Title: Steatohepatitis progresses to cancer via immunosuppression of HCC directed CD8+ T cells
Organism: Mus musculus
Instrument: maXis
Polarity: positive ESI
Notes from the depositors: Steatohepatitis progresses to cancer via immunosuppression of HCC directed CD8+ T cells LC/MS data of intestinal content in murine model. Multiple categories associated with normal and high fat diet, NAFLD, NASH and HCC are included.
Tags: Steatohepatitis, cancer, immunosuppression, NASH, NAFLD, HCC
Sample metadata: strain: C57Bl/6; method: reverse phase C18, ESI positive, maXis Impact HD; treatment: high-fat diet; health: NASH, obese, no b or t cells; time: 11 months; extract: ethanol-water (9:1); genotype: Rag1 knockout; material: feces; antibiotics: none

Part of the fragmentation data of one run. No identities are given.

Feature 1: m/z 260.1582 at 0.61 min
MZ	RelativeIntensity
84.081	4.0
86.095	33.4
101.069	4.4
101.107	4.9
115.086	3.2
117.066	4.2
129.105	4.2
130.098	5.0
132.102	100.0
138.021	4.4
142.050	4.2
143.123	7.7
145.049	3.9
145.071	9.4
147.112	4.0
173.084	5.0
175.123	10.7
179.053	3.4
180.127	5.2
186.941	3.4
188.925	3.0
195.016	4.2
209.016	6.0
213.071	3.7
215.147	6.9
226.072	5.0
229.120	5.0
234.088	4.0
242.158	7.0
243.142	11.9
244.118	6.5
244.150	7.7

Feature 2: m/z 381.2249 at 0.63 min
MZ	RelativeIntensity
84.081	4.1
126.055	22.4
127.039	4.1
132.105	14.8
136.075	4.8
137.046	16.8
138.057	22.4
144.015	4.7
144.066	14.6
150.107	5.2
166.089	3.9
168.067	8.3
186.080	32.3
196.066	3.9
202.012	5.6
202.138	4.1
204.045	4.2
204.088	100.0
205.095	6.7
205.111	5.2
219.147	5.9
243.142	4.2
248.061	4.8
249.092	4.7
250.080	6.8
250.130	72.7
251.136	7.4
263.042	3.9
267.111	7.3
313.206	7.9
331.204	5.9
334.082	3.8
343.188	3.9
344.169	3.8
379.164	8.5
379.288	11.1

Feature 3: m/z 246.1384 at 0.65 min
MZ	RelativeIntensity
84.039	36.1
84.958	34.4
86.094	68.8
114.054	39.3
114.089	36.1
116.073	78.7
118.079	49.2
120.083	34.4
129.072	54.1
130.056	39.3
133.107	42.6
134.975	36.1
134.994	37.7
138.062	68.8
143.118	80.3
145.969	77.1
159.086	41.0
166.088	72.1
167.092	37.7
171.090	34.4
171.112	44.3
188.092	65.6
200.087	37.7
200.109	42.6
200.132	96.8
203.157	42.6
207.128	82.0
212.128	34.4
218.140	39.3
227.054	52.5
228.116	60.6
228.139	45.9
229.121	60.6
230.104	59.0
230.151	100.0
239.150	41.0

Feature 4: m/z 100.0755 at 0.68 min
MZ	RelativeIntensity
98.977	14.2
100.076	100.0

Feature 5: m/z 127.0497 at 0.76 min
MZ	RelativeIntensity
81.031	5.5
82.065	5.2
84.958	18.5
85.950	6.3
86.006	3.2
97.024	5.0
100.034	4.6
109.026	2.1
110.025	6.9
120.986	7.1
127.049	100.0

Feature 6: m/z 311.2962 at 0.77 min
MZ	RelativeIntensity
83.088	23.6
86.093	11.6
93.068	17.8
95.086	22.1
97.102	18.2
98.055	13.2
99.080	12.8
109.099	12.4
111.078	14.3
120.083	14.3
121.100	24.4
123.119	40.3
126.053	18.6
129.064	11.6
135.119	39.1
136.079	20.5
140.071	15.1
149.959	11.6
163.055	16.7
166.087	14.7
167.082	11.6
173.045	13.6
191.183	11.6
203.190	13.6
227.042	12.8
228.074	11.2
245.232	16.7
247.242	23.3
263.235	20.5
265.256	18.2
285.282	16.3
292.138	15.1
294.098	24.0
296.109	22.5
309.282	25.2
311.295	100.0

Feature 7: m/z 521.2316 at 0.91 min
MZ	RelativeIntensity
159.031	3.0
166.086	14.7
270.092	3.1
272.112	100.0
273.115	15.4
275.077	6.9

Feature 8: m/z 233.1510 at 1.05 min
MZ	RelativeIntensity
85.027	12.7
86.095	11.0
87.100	11.4
92.069	13.1
104.057	9.3
105.997	9.3
115.093	12.3
115.963	7.6
116.075	8.1
132.106	14.0
134.994	9.7
139.024	7.6
140.005	16.9
140.102	11.4
147.113	5.5
149.065	11.4
154.087	10.2
158.970	11.9
162.967	11.0
169.138	15.7
170.131	8.5
174.083	11.9
186.130	9.3
187.124	13.6
187.149	8.1
196.089	9.7
197.108	12.7
204.031	9.7
207.089	10.6
214.107	10.2
215.025	8.5
215.134	9.3
216.081	10.6
217.129	7.6
233.154	100.0

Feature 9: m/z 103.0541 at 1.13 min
MZ	RelativeIntensity
77.037	11.8
103.054	100.0

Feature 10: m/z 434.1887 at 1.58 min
MZ	RelativeIntensity
84.080	3.6
90.056	4.1
114.040	2.9
127.085	5.1
136.078	5.5
141.067	3.5
169.100	6.9
173.083	3.3
198.164	3.4
200.110	3.5
201.072	5.6
204.089	7.9
205.040	3.0
233.153	7.4
242.101	3.3
244.027	3.3
244.088	3.1
272.114	8.5
273.118	4.1
277.011	3.3
281.148	4.0
287.063	3.9
289.173	4.2
292.135	4.3
313.196	3.1
321.135	3.0
323.141	5.2
328.044	2.9
355.185	4.9
375.156	3.8
392.177	5.6
404.052	3.6
416.173	4.6
432.222	3.7
432.277	4.3
434.189	100.0

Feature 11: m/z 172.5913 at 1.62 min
MZ	RelativeIntensity
85.026	69.8
86.095	65.1
87.076	60.4
102.969	44.2
110.072	74.4
115.085	55.8
117.070	46.5
125.988	65.1
131.113	48.8
133.039	30.2
133.104	69.8
138.994	44.2
143.072	86.0
144.080	100.0
149.002	60.4
149.047	60.4
150.017	88.4
152.084	72.1
153.130	41.9
155.075	51.2
155.110	32.6
156.067	58.2
157.075	58.2
157.097	67.4
162.004	58.2
163.057	62.8
165.037	58.2
167.010	30.2
167.969	44.2
170.062	86.0

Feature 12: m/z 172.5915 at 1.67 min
MZ	RelativeIntensity
84.079	29.5
87.073	19.7
95.048	13.9
100.078	22.9
112.073	19.7
112.089	22.1
114.088	21.3
115.102	10.7
116.060	21.3
139.024	35.3
143.073	100.0
143.118	16.4
146.060	18.0
147.124	31.2
148.050	27.1
150.018	24.6
157.111	26.2
167.020	21.3
170.074	17.2

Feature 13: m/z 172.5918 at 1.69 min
MZ	RelativeIntensity
84.045	58.8
84.958	64.7
90.052	45.1
107.048	47.0
110.070	37.2
121.004	66.6
130.084	62.7
130.995	47.0
131.066	49.0
132.960	31.4
142.056	51.0
143.071	47.0
144.056	41.2
144.087	100.0
149.006	54.9
150.017	54.9
150.097	66.6
155.975	41.2
156.140	31.4
162.008	52.9
167.014	49.0
170.062	35.3
171.063	54.9

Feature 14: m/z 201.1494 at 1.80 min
MZ	RelativeIntensity
86.096	100.0
87.099	4.5
116.072	3.3
120.080	3.5
156.116	6.7
158.048	3.2
158.091	4.2
162.164	3.0
164.046	3.0
175.120	29.5
176.126	3.4
177.118	10.9
184.094	4.6
191.118	3.7
194.113	3.3
201.150	58.4

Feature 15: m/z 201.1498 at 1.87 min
MZ	RelativeIntensity
82.062	5.1
86.095	100.0
87.099	9.1
98.975	5.1
102.057	11.8
110.076	8.4
112.088	13.5
116.071	27.9
118.936	6.5
120.083	9.5
123.060	7.0
132.099	10.3
135.093	7.8
147.116	6.8
155.085	5.9
155.124	9.9
158.096	13.7
173.115	6.3
175.120	42.6
177.116	29.5
179.128	5.5
180.108	7.2
180.149	5.9
182.081	5.9
183.117	5.5
184.088	6.3
184.973	5.5
185.079	5.9
185.101	5.3
188.068	8.6
191.117	13.7
195.124	13.9
199.072	5.5
199.158	6.1
201.147	61.0

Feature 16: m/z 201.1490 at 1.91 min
MZ	RelativeIntensity
86.095	100.0
87.101	5.1
112.087	9.6
116.071	24.8
116.986	3.4
118.066	3.6
130.064	7.2
130.096	4.1
132.102	4.3
146.058	6.4
147.114	4.0
156.108	4.5
156.168	3.9
158.093	9.1
158.124	3.2
170.060	4.3
175.119	14.6
176.122	5.6
179.116	3.9
180.004	4.8
184.102	3.8
188.073	15.2
191.119	10.6
201.150	49.1

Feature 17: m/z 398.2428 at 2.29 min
MZ	RelativeIntensity
84.044	9.9
86.095	61.6
110.071	16.1
116.074	24.7
120.081	16.5
136.078	15.2
141.104	13.6
169.098	11.4
172.070	8.6
173.095	21.5
175.120	18.1
179.085	11.3
183.151	14.3
185.097	8.6
187.143	22.9
199.184	100.0
213.126	12.6
215.140	19.8
227.178	75.4
229.158	9.3
241.096	11.1
245.135	8.6
253.128	12.3
285.159	25.3
298.213	13.0
308.156	10.9
315.173	9.5
338.176	11.3
370.143	9.5
378.169	8.9
387.703	12.0
388.690	11.4
392.704	9.6
396.205	32.5
396.712	9.1
398.238	54.2

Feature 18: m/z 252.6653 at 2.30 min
MZ	RelativeIntensity
84.042	9.1
84.080	14.1
85.063	6.0
86.095	24.2
104.054	10.4
110.071	9.6
116.073	4.8
120.080	100.0
122.088	4.9
129.103	19.0
130.087	32.4
132.081	16.9
143.119	5.5
147.114	49.6
148.116	11.5
159.094	8.1
169.072	6.0
175.120	8.7
176.109	5.3
178.088	4.8
191.017	5.2
191.118	7.0
193.131	4.8
194.013	5.1
201.132	5.5
203.112	6.3
206.122	55.0
207.123	8.1
217.133	14.7
218.137	12.4
221.145	4.7
227.156	4.7
231.160	6.0
233.168	19.0
245.129	15.6

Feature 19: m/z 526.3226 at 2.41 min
MZ	RelativeIntensity
86.095	6.8
116.072	3.1
120.080	4.4
136.076	5.1
143.117	2.4
167.155	2.8
181.096	4.9
183.155	2.8
187.110	3.2
195.117	7.7
195.151	8.0
211.145	4.4
212.108	2.3
213.127	8.1
213.162	5.6
214.124	2.3
217.120	30.8
218.123	3.7
243.114	2.5
244.166	4.3
299.140	3.7
314.172	73.8
315.175	14.6
316.195	2.3
343.165	2.9
361.202	4.6
384.713	2.3
409.203	3.6
412.218	4.4
427.253	6.2
510.199	2.7
523.260	6.5
523.790	6.5
524.272	8.6
524.295	8.2
526.323	100.0

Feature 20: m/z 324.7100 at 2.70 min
MZ	RelativeIntensity
86.096	100.0
120.081	44.9
129.101	22.4
130.098	12.9
136.082	12.0
138.090	10.0
147.114	13.1
150.055	9.1
170.084	10.4
173.132	12.4
175.088	8.1
175.122	10.4
176.111	8.5
183.113	7.9
191.119	8.3
192.068	25.0
194.083	10.4
197.131	9.2
199.181	55.3
200.184	8.1
204.137	44.6
207.117	8.3
226.158	8.9
227.177	34.2
228.177	12.4
233.163	11.5
256.827	12.0
261.160	7.9
268.168	10.2
275.176	15.7
290.117	9.1
292.177	11.3
302.117	9.2
306.210	9.6
323.170	17.2
324.712	21.4

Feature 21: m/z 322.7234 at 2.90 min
MZ	RelativeIntensity
75.053	7.1
84.079	7.9
86.096	42.1
110.072	3.7
118.065	4.5
120.080	7.8
124.075	10.5
129.103	10.9
130.083	4.8
136.076	9.2
142.118	3.6
143.119	100.0
144.120	7.2
147.114	15.8
148.123	5.6
164.071	13.9
165.129	3.8
169.132	3.8
171.115	29.4
182.081	27.9
183.086	4.2
183.156	4.5
187.144	9.2
188.068	3.8
197.131	7.8
209.132	3.7
215.143	7.2
260.200	11.0
262.118	9.1
275.215	3.8
294.215	6.0
308.126	6.3
313.717	4.6
319.165	4.2
321.138	4.0
322.724	14.6

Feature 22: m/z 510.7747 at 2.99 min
MZ	RelativeIntensity
86.095	23.1
116.073	17.8
120.084	48.0
129.103	24.0
136.052	17.4
136.076	14.8
159.112	24.0
169.105	13.7
183.148	16.7
187.110	26.2
189.089	14.1
199.143	27.1
208.098	11.5
211.147	20.0
213.096	14.1
213.124	100.0
215.145	22.0
216.102	11.2
217.137	16.1
229.159	20.7
244.096	11.9
291.162	13.0
300.134	13.7
391.192	12.3
393.222	14.8
394.148	12.6
397.197	12.3
409.252	12.3
432.230	11.5
472.258	13.0
502.263	11.2
507.776	13.9
508.275	35.9
509.204	14.1
509.271	31.5
510.776	80.2

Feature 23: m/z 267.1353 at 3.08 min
MZ	RelativeIntensity
84.087	8.9
86.099	6.9
110.075	7.1
129.103	5.1
133.091	5.6
134.101	5.3
136.075	11.7
137.090	6.6
139.079	8.4
143.090	6.4
155.091	9.2
157.988	5.3
164.084	7.9
165.149	6.4
166.089	6.9
182.058	6.9
182.077	7.6
183.119	5.6
187.073	5.1
187.127	6.6
195.248	7.6
198.082	9.7
206.049	5.3
214.127	6.9
222.137	6.1
239.142	100.0
240.146	14.8
244.072	5.6
246.079	6.4
247.170	6.6
248.062	10.2
253.032	7.1
253.129	5.9
254.114	6.1
256.106	7.6
261.096	6.4

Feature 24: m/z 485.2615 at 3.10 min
MZ	RelativeIntensity
84.044	12.3
86.096	19.3
104.054	12.1
116.073	31.6
118.089	11.1
120.081	45.4
133.061	11.6
136.078	24.2
141.065	10.7
147.111	15.7
159.097	20.1
169.134	19.3
183.154	18.4
186.093	15.0
208.119	10.7
213.123	12.8
215.138	38.1
223.106	10.6
229.156	29.3
271.131	52.1
281.148	12.8
322.210	10.9
367.242	10.7
370.198	100.0
371.204	30.0
374.164	22.5
424.242	15.7
449.328	10.7
464.251	11.4
478.287	12.5
482.300	23.5
482.738	11.4
482.789	15.5
483.227	18.9
483.282	20.1
485.261	23.0

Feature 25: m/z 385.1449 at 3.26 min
MZ	RelativeIntensity
86.095	6.0
98.059	6.4
110.070	5.7
116.070	10.3
120.081	14.5
122.060	4.9
124.077	7.9
126.057	12.3
180.104	100.0
181.106	8.1
245.130	7.6
273.124	9.3
301.157	11.1
303.172	60.8
304.175	13.3
383.204	5.9

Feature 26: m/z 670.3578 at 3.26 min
MZ	RelativeIntensity
120.083	8.1
130.067	9.0
136.077	8.6
147.115	6.9
159.091	12.3
180.105	8.3
183.148	14.3
187.113	9.2
204.091	6.7
211.148	6.9
213.126	13.5
217.122	8.0
226.120	8.8
227.107	6.6
238.119	6.2
256.151	12.7
274.140	6.1
281.152	9.4
284.141	6.8
303.173	16.8
308.167	9.6
334.183	8.3
341.219	8.1
371.169	6.2
378.195	6.6
388.186	7.3
397.224	12.3
440.190	5.7
484.259	15.1
485.273	8.9
557.276	11.4
667.332	11.9
667.380	7.4
668.378	9.9
668.852	6.2
670.357	100.0

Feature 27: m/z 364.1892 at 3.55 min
MZ	RelativeIntensity
110.061	28.5
117.070	14.1
120.080	31.7
128.074	27.3
153.140	29.7
154.049	25.3
155.017	16.1
157.100	15.7
159.126	16.5
182.120	14.5
182.134	15.7
187.102	16.1
193.141	13.7
203.083	13.7
204.132	14.9
207.115	22.5
209.128	15.3
210.107	19.3
218.122	26.5
221.127	28.9
231.152	21.7
239.139	22.9
249.127	31.3
251.106	14.9
251.142	22.1
255.183	18.5
283.216	22.5
317.111	24.5
328.115	14.1
331.203	21.3
336.189	100.0
337.194	17.7
347.223	25.3
362.142	22.9
362.191	36.1
362.228	30.1

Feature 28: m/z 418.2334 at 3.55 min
MZ	RelativeIntensity
86.097	21.4
116.074	7.0
120.081	16.6
130.061	7.2
132.080	12.1
138.055	12.6
159.092	20.0
170.061	12.3
171.065	7.1
171.120	7.2
175.123	9.0
186.129	9.7
187.103	6.2
188.076	12.1
198.131	6.6
205.099	12.7
213.114	5.8
213.137	12.5
213.163	14.2
224.122	7.4
226.153	5.9
227.119	21.9
241.136	18.9
255.115	18.3
256.119	6.2
258.164	23.0
286.157	27.4
303.167	10.9
321.177	18.9
322.182	8.5
351.212	6.8
398.176	8.2
416.152	7.7
416.234	15.1
416.274	17.1
418.234	100.0

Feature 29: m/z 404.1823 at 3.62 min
MZ	RelativeIntensity
86.095	6.7
95.084	4.6
116.065	8.3
138.053	7.3
140.071	5.6
141.107	6.0
143.073	10.5
155.118	6.0
170.064	7.5
175.051	15.6
175.116	4.9
180.082	5.6
203.144	7.2
205.857	6.8
209.136	9.0
215.139	6.7
230.119	6.7
249.012	6.2
251.157	7.3
267.173	5.2
269.120	5.4
273.053	4.9
273.116	7.1
298.184	5.2
307.130	10.3
324.099	5.6
330.207	4.9
358.171	9.0
384.199	6.2
386.175	26.5
387.172	9.8
392.663	5.3
402.190	5.6
402.249	9.4
402.286	6.0
404.178	100.0

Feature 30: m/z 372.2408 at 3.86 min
MZ	RelativeIntensity
85.031	9.6
107.089	6.0
130.049	7.3
130.072	6.1
130.086	5.8
132.052	6.7
133.102	9.0
140.084	5.8
141.072	5.8
143.977	7.7
144.087	10.6
144.099	8.9
171.117	7.8
176.116	11.3
185.136	6.3
185.164	6.0
187.128	6.7
187.150	6.1
189.148	7.8
193.124	8.9
207.119	7.2
215.127	11.3
243.097	6.5
257.183	6.3
260.095	6.0
274.195	10.2
287.125	6.5
298.176	6.1
311.240	6.1
330.094	6.7
335.192	13.1
353.248	17.6
355.185	9.0
370.183	7.2
370.259	9.0
372.240	100.0

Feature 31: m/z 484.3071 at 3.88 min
MZ	RelativeIntensity
84.083	3.6
86.096	8.2
118.085	3.6
120.079	3.3
137.903	3.4
149.129	3.4
156.078	6.3
168.100	7.0
169.139	4.3
183.150	4.6
187.114	4.8
203.044	5.0
229.125	3.4
233.138	3.7
243.082	3.4
253.102	4.9
261.094	4.5
272.168	3.9
281.133	3.7
298.134	3.5
306.149	3.5
311.195	4.0
331.200	4.2
344.203	3.3
345.141	4.0
345.206	4.0
355.180	3.4
359.163	7.2
361.182	3.3
372.210	3.7
400.232	3.4
403.251	6.8
481.272	8.9
482.240	4.0
482.294	21.2
484.308	100.0

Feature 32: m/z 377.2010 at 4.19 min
MZ	RelativeIntensity
98.097	13.6
99.080	63.2
131.051	19.5
150.072	13.2
151.110	41.6
161.136	40.4
163.112	48.2
165.027	16.2
167.084	14.3
179.104	18.8
179.143	41.2
189.111	37.1
191.105	27.6
199.154	15.4
207.138	19.1
209.125	39.3
210.142	26.1
217.083	15.8
220.135	16.2
255.143	18.0
259.200	14.3
260.127	18.4
275.200	16.5
277.215	100.0
278.217	20.2
295.229	66.9
296.232	16.2
339.190	13.6
340.171	15.1
342.158	14.3
357.258	13.6
359.056	15.1
359.188	25.7
368.238	13.6
375.219	20.2
375.261	51.5

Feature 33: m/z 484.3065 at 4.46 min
MZ	RelativeIntensity
86.100	2.4
123.113	2.5
132.083	2.3
147.120	2.2
149.096	2.6
159.115	2.6
183.118	3.3
201.123	2.5
209.137	4.2
212.158	4.3
215.064	3.2
233.142	7.4
259.106	2.6
275.205	2.8
279.204	2.9
331.175	2.5
333.222	3.9
342.161	2.7
346.168	2.4
351.235	7.5
359.165	14.7
360.177	3.7
369.244	15.9
370.249	5.4
371.263	2.4
387.251	5.0
429.277	3.5
431.284	2.9
466.291	4.2
469.293	2.7
470.272	2.3
482.183	2.4
482.233	5.4
482.329	4.9
482.566	2.6
484.307	100.0

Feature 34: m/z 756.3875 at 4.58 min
MZ	RelativeIntensity
136.080	9.3
147.113	25.4
156.104	9.1
159.091	10.2
171.152	23.3
201.124	100.0
202.130	11.9
215.137	7.1
216.100	7.9
229.122	83.3
230.120	15.3
243.140	14.4
249.174	7.1
278.151	8.3
328.187	64.9
329.189	7.9
333.163	8.5
335.255	8.8
342.205	7.4
343.212	9.6
351.219	7.7
407.204	7.4
427.252	11.6
464.234	36.5
505.260	8.3
510.254	8.2
513.220	7.3
556.309	8.7
570.313	9.1
592.343	7.4
668.370	12.1
669.376	13.8
679.318	11.1
680.341	7.3
754.356	8.5
756.387	89.3

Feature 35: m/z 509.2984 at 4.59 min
MZ	RelativeIntensity
120.066	9.1
136.075	6.5
147.114	6.4
149.059	4.2
151.083	6.1
159.122	4.0
170.117	4.1
183.185	5.0
199.152	4.8
213.126	100.0
214.129	4.1
219.182	6.1
235.173	4.6
305.688	4.2
337.271	5.0
353.250	8.7
355.258	4.6
381.151	4.5
391.279	4.0
409.236	13.2
411.249	8.7
459.214	4.3
462.279	6.0
470.263	4.6
471.303	6.9
474.327	17.4
489.319	4.3
492.337	11.5
493.328	4.7
498.303	4.6
506.296	5.3
506.356	6.4
507.242	9.5
507.272	6.7
507.308	6.2
507.357	6.5

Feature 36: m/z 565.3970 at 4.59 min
MZ	RelativeIntensity
86.094	4.6
116.072	5.3
158.099	3.6
159.120	3.5
173.095	3.7
185.138	4.5
201.887	4.2
213.128	5.2
214.134	3.5
215.147	3.9
225.120	3.1
245.104	4.3
291.209	3.3
322.139	3.2
326.210	6.3
337.227	3.1
339.263	3.3
346.173	4.1
373.280	4.5
408.243	3.5
427.217	4.3
445.232	3.8
453.274	3.2
466.262	3.8
525.230	3.2
541.182	3.1
544.186	4.4
545.241	4.4
547.391	4.4
548.356	6.2
562.303	6.9
562.363	3.5
562.495	3.3
563.309	12.8
563.341	10.5
565.397	100.0

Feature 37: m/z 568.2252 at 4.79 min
MZ	RelativeIntensity
373.281	6.1
391.282	3.3
393.212	21.9
394.213	8.5
411.223	58.6
412.223	11.6
429.231	29.6
430.238	6.0
447.241	35.5
448.246	4.2
465.252	9.6
491.176	3.9
509.178	5.0
527.201	53.9
528.202	16.2
529.194	4.0
545.209	100.0
546.211	26.0
547.205	6.5

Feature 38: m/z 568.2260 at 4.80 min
MZ	RelativeIntensity
355.262	8.9
373.274	8.4
393.210	23.4
411.221	46.9
412.225	7.4
429.233	29.1
430.237	8.6
431.233	3.6
447.243	38.7
448.240	10.3
465.256	11.2
466.262	3.5
491.183	6.8
509.190	12.9
510.192	4.6
527.200	63.5
528.206	15.5
529.205	6.4
545.210	100.0
546.213	25.5
547.208	5.9
568.231	4.7

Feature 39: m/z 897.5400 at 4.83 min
MZ	RelativeIntensity
147.115	3.2
161.132	3.1
213.167	3.1
353.246	6.2
355.265	100.0
356.267	24.7
371.258	5.4
372.265	4.2
373.224	4.3
373.275	95.2
374.278	20.8
389.275	8.2
391.288	7.6
407.277	8.7
781.563	6.7
799.569	17.6
800.574	10.1
801.580	3.6

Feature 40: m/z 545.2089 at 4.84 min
MZ	RelativeIntensity
85.026	7.4
177.095	13.6
199.093	7.2
235.134	8.5
236.030	8.7
243.165	8.7
276.131	9.8
295.217	7.7
299.183	9.1
299.678	7.9
303.129	7.7
355.267	18.9
356.268	8.3
373.287	22.6
374.279	11.1
376.168	10.9
393.212	9.8
407.163	10.0
409.184	14.0
411.223	21.7
411.294	13.8
412.228	8.5
426.224	9.8
429.228	26.8
429.305	31.5
430.293	9.6
447.244	24.7
451.319	10.0
478.215	11.1
484.213	7.7
525.332	16.6
527.198	43.4
528.205	7.7
543.173	9.4
543.336	11.7
545.213	100.0
